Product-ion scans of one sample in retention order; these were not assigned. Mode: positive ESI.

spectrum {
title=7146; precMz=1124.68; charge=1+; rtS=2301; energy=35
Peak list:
995.65(7)
1038.67(4)
1065.67(47)
1066.64(100)
1096.78(5)
1105.66(12)
1106.64(26)
}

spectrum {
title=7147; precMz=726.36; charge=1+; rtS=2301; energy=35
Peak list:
265.16(10)
316.36(17)
429.13(23)
455.30(10)
490.34(20)
509.56(16)
519.39(11)
584.62(15)
608.08(89)
609.34(55)
613.23(38)
624.57(10)
627.41(100)
628.37(74)
685.41(33)
703.15(10)
707.32(86)
708.13(49)
}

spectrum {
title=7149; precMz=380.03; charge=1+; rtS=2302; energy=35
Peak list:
311.91(100)
}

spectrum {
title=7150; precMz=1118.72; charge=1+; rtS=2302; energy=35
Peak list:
632.46(28)
682.20(38)
769.39(42)
776.27(23)
908.45(35)
910.72(18)
1008.60(16)
1018.53(18)
1099.65(30)
1100.57(30)
1101.49(100)
}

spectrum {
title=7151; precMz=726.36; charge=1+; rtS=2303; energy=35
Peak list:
243.49(8)
328.40(8)
413.28(10)
444.94(7)
503.38(8)
583.73(11)
608.17(20)
609.26(42)
613.15(26)
614.59(12)
627.50(100)
628.34(7)
651.84(12)
680.40(9)
685.41(12)
703.49(11)
707.61(40)
708.39(15)
}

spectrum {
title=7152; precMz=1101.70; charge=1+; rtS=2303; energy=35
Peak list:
339.31(8)
485.30(16)
486.27(8)
607.21(8)
647.31(34)
665.38(100)
745.18(5)
891.42(5)
892.39(7)
970.47(6)
988.48(5)
1043.47(19)
1083.65(34)
}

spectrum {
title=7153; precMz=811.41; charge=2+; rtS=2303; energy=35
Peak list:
666.14(12)
679.80(17)
680.53(36)
722.73(13)
736.71(100)
737.50(17)
788.27(15)
788.97(8)
793.19(5)
794.16(7)
1065.37(6)
1066.55(5)
1164.49(11)
1165.58(13)
1222.53(5)
}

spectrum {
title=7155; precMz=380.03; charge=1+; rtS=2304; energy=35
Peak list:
311.93(100)
}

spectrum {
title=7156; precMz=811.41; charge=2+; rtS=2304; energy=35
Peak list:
665.86(11)
666.58(9)
680.11(65)
680.99(13)
722.67(18)
727.77(7)
736.37(65)
737.00(100)
788.15(30)
789.02(7)
793.18(10)
793.98(8)
1065.44(7)
1066.49(8)
1164.53(20)
1165.61(18)
1221.62(9)
1222.53(7)
}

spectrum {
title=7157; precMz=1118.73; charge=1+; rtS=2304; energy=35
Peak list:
610.39(59)
616.19(21)
624.15(10)
637.51(43)
892.41(9)
1006.15(17)
1016.49(50)
1100.73(100)
}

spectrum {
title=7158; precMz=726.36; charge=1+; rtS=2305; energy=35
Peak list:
279.92(7)
429.23(9)
453.46(7)
485.45(10)
563.99(18)
564.70(8)
590.48(11)
608.41(64)
609.24(88)
613.63(20)
627.36(100)
669.78(7)
685.26(24)
689.32(18)
690.54(19)
702.93(21)
704.39(7)
707.41(40)
}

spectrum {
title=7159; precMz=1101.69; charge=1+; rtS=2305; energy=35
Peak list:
339.28(5)
485.28(12)
486.18(6)
504.24(5)
607.30(6)
647.22(32)
665.32(100)
891.44(5)
892.49(9)
1043.40(20)
1083.59(28)
}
